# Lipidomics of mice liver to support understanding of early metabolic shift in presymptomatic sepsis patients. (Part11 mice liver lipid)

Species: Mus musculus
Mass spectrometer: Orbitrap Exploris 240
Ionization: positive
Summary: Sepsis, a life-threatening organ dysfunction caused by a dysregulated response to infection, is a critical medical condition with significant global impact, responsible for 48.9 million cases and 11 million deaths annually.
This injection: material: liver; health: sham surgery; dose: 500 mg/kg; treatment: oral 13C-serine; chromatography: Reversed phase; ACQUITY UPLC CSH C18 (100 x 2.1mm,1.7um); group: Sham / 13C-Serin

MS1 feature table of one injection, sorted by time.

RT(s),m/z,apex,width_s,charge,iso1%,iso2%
792,750.555,5.8e5,13,-,-,-
792,967.210,5.4e5,4,-,-,-
792,718.535,4.8e5,8,-,-,-
793,1040.300,1.5e6,4,1,81,88
793,823.605,1.1e6,7,-,-,-
793,799.592,1.1e6,14,-,-,-
793,767.065,1.1e6,5,2,51,-
793,614.551,1.1e6,5,-,-,-
793,836.615,9.9e5,8,-,-,-
793,787.077,9.8e5,5,-,-,-
793,758.223,9.1e5,6,1,65,74
793,523.451,8.8e5,3,-,-,-
793,789.079,8.7e5,6,-,-,-
793,810.598,8.5e5,14,2,141,-
793,779.822,7.8e5,7,-,-,-
793,724.536,7.6e5,8,-,-,-
793,745.548,7.6e5,8,-,-,-
793,680.563,7.1e5,4,-,-,-
793,992.737,7.1e5,13,-,-,-
793,541.461,6.8e5,3,-,-,-
793,892.660,6.2e5,10,-,-,-
793,779.242,6.0e5,18,-,-,-
793,838.615,5.6e5,8,-,-,-
793,1096.813,5.6e5,5,-,-,-
793,592.566,5.6e5,4,-,-,-
793,839.455,5.5e5,6,-,-,-
793,776.574,5.3e5,17,-,-,-
793,728.535,5.0e5,5,-,-,-
793,699.470,4.9e5,5,-,-,-
793,815.595,4.9e5,6,-,-,-
793,452.395,4.5e5,16,-,-,-
793,361.366,4.4e5,8,-,-,-
793,808.424,4.3e5,7,-,-,-
793,614.484,4.3e5,7,-,-,-
793,665.461,3.9e5,6,-,-,-
793,857.633,3.4e5,6,-,-,-
793,792.585,1.2e6,9,-,-,-
793,737.215,1.1e6,6,-,-,-
793,846.630,9.5e5,8,-,-,-
793,741.547,9.3e5,7,-,-,-
793,753.557,8.4e5,6,-,-,-
793,869.647,8.3e5,8,-,-,-
793,755.222,7.5e5,5,3,102,-
793,760.058,7.5e5,6,-,-,-
793,814.098,7.0e5,9,-,-,-
793,786.956,6.6e5,8,-,-,-
793,836.485,6.5e5,5,-,-,-
793,812.471,6.4e5,5,-,-,-
793,799.962,6.4e5,8,-,-,-
793,823.104,5.3e5,8,-,-,-
793,368.425,5.3e5,20,-,-,-
793,863.634,5.3e5,7,1,75,-
793,1067.789,5.0e5,11,-,-,-
793,867.635,4.6e5,6,-,-,-
793,710.394,4.1e5,6,-,-,-
794,768.559,1.2e6,5,-,-,-
794,772.582,1.2e6,6,-,-,-
794,794.207,1.2e6,3,-,-,-
794,807.094,8.9e5,8,-,-,-
794,650.571,8.5e5,4,-,-,-
794,624.237,8.3e5,10,-,-,-
794,805.341,7.7e5,6,-,-,-
794,625.237,6.8e5,10,-,-,-
794,738.043,6.4e5,10,-,-,-
794,825.107,6.3e5,9,-,-,-
794,758.563,6.0e5,10,-,-,-
794,1204.777,5.9e5,3,-,-,-
794,818.226,5.2e5,4,-,-,-
794,438.379,4.6e5,17,-,-,-
794,743.547,9.1e5,12,-,-,-
794,768.815,6.9e5,6,-,-,-
794,854.626,6.7e5,3,-,-,-
794,834.365,5.4e5,5,-,-,-
794,759.894,5.2e5,8,-,-,-
794,750.334,5.0e5,5,-,-,-
794,776.322,4.9e5,6,-,-,-
794,858.246,4.5e5,7,-,-,-
794,696.651,4.5e5,4,-,-,-
794,816.225,4.4e5,8,-,-,-
795,781.576,1.0e6,6,2,67,-
795,761.560,9.4e5,11,-,-,-
795,808.844,6.8e5,8,-,-,-
795,755.001,6.7e5,8,-,-,-
795,795.962,6.7e5,7,-,-,-
795,803.340,6.4e5,8,-,-,-
795,807.218,6.3e5,5,-,-,-
795,806.968,6.3e5,6,-,-,-
795,834.617,6.3e5,8,-,-,-
795,792.706,5.8e5,5,-,-,-
795,808.969,5.8e5,3,-,-,-
795,777.825,5.1e5,7,-,-,-
795,832.486,5.0e5,8,-,-,-
795,740.218,4.8e5,10,-,-,-
795,482.405,4.6e5,21,-,-,-
795,720.536,4.5e5,14,-,-,-
796,822.604,7.9e5,8,-,-,-
796,808.594,7.7e5,12,-,-,-
796,794.582,7.6e5,12,-,-,-
796,796.086,7.3e5,5,-,-,-
796,756.559,6.9e5,9,-,-,-
796,828.608,6.8e5,9,-,-,-
796,828.860,6.7e5,8,-,-,-
796,835.990,6.6e5,8,-,-,-
796,847.121,6.3e5,5,-,-,-
796,798.087,6.0e5,5,-,-,-
796,783.328,5.4e5,7,-,-,-
796,761.343,5.0e5,7,-,-,-
796,783.453,5.0e5,3,-,-,-
796,771.234,4.6e5,7,-,-,-
796,734.097,4.5e5,4,-,-,-
796,821.853,4.4e5,6,-,-,-
796,752.557,4.4e5,9,-,-,-
796,837.992,4.4e5,7,-,-,-
796,832.362,4.4e5,5,-,-,-
796,830.986,4.3e5,5,-,-,-
796,784.244,3.8e5,5,-,-,-
796,972.718,3.3e5,4,-,-,-
796,682.486,2.6e5,4,-,-,-
796,790.583,1.3e6,8,-,-,-
796,766.235,6.8e5,7,3,118,-
796,1125.832,6.4e5,8,-,-,-
796,805.593,6.3e5,14,-,-,-
796,768.009,6.0e5,4,-,-,-
796,772.455,6.0e5,8,-,-,-
796,756.670,5.4e5,5,-,-,-
796,795.838,5.3e5,8,2,79,-
796,785.690,5.3e5,5,-,-,-
796,1045.205,5.0e5,3,-,-,-
796,767.897,4.9e5,5,-,-,-
796,803.092,4.9e5,10,-,-,-
796,810.473,4.9e5,6,-,-,-
796,792.137,4.9e5,7,-,-,-
796,665.512,4.5e5,4,-,-,-
796,904.474,4.5e5,3,-,-,-
796,783.079,4.5e5,10,-,-,-
796,759.780,4.4e5,8,-,-,-
796,1155.107,4.1e5,7,-,-,-
796,814.224,4.1e5,6,-,-,-
796,818.563,3.8e5,3,-,-,-
796,1100.266,3.8e5,3,-,-,-
796,849.122,3.4e5,4,-,-,-
796,856.633,3.0e5,5,-,-,-
797,759.562,1.0e6,8,-,-,-
797,764.568,8.3e5,13,-,-,-
797,763.008,7.8e5,5,-,-,-
797,758.113,6.5e5,7,-,-,-
797,808.719,6.2e5,5,-,-,-
797,927.488,6.1e5,4,-,-,-
797,787.024,5.7e5,9,-,-,-
797,799.839,5.6e5,5,-,-,-
797,797.965,5.5e5,5,-,-,-
797,774.241,5.5e5,6,-,-,-
797,837.617,5.4e5,7,-,-,-
797,825.231,5.3e5,9,-,-,-
797,870.638,5.2e5,14,-,-,-
797,826.983,5.2e5,10,-,-,-
797,754.890,5.1e5,7,-,-,-
797,894.659,4.9e5,8,-,-,-
797,927.689,4.8e5,8,-,-,-
797,823.229,4.7e5,6,-,-,-
797,801.340,4.7e5,5,-,-,-
797,743.660,4.6e5,5,-,-,-
797,798.476,4.5e5,6,-,-,-
797,764.782,4.5e5,7,-,-,-
797,816.600,4.4e5,3,-,-,-
797,785.800,4.4e5,3,-,-,-
797,792.087,4.2e5,8,-,-,-
797,812.222,4.1e5,7,-,-,-
797,785.914,3.9e5,7,-,-,-
797,939.099,3.6e5,9,-,-,-
797,827.610,3.6e5,8,-,-,-
797,848.999,3.5e5,6,-,-,-
797,915.881,3.4e5,3,-,-,-
797,810.345,3.4e5,9,-,-,-
798,777.574,8.5e5,8,-,-,-
798,769.346,8.3e5,7,-,-,-
798,730.538,7.8e5,12,-,-,-
798,779.576,7.5e5,5,-,-,-
798,812.348,6.0e5,7,-,-,-
798,771.013,5.6e5,6,-,-,-
798,753.111,5.2e5,5,-,-,-
798,844.647,5.0e5,3,-,-,-
798,790.704,5.0e5,5,-,-,-
798,823.480,4.9e5,6,-,-,-
798,850.625,4.8e5,7,-,-,-
798,1140.592,4.5e5,3,-,-,-
798,766.453,4.4e5,7,-,-,-
798,780.796,4.3e5,4,-,-,-
798,863.634,4.3e5,5,-,-,-
798,775.793,4.1e5,7,-,-,-
798,848.873,3.9e5,5,-,-,-
798,733.546,3.9e5,8,-,-,-
798,850.749,3.8e5,7,-,-,-
798,864.887,3.4e5,5,-,-,-
798,756.898,2.9e5,8,-,-,-
798,821.605,7.6e5,8,-,-,-
798,766.122,7.6e5,7,-,-,-
798,769.455,7.2e5,10,-,-,-
798,762.896,7.1e5,7,-,-,-
798,775.908,6.9e5,7,-,-,-
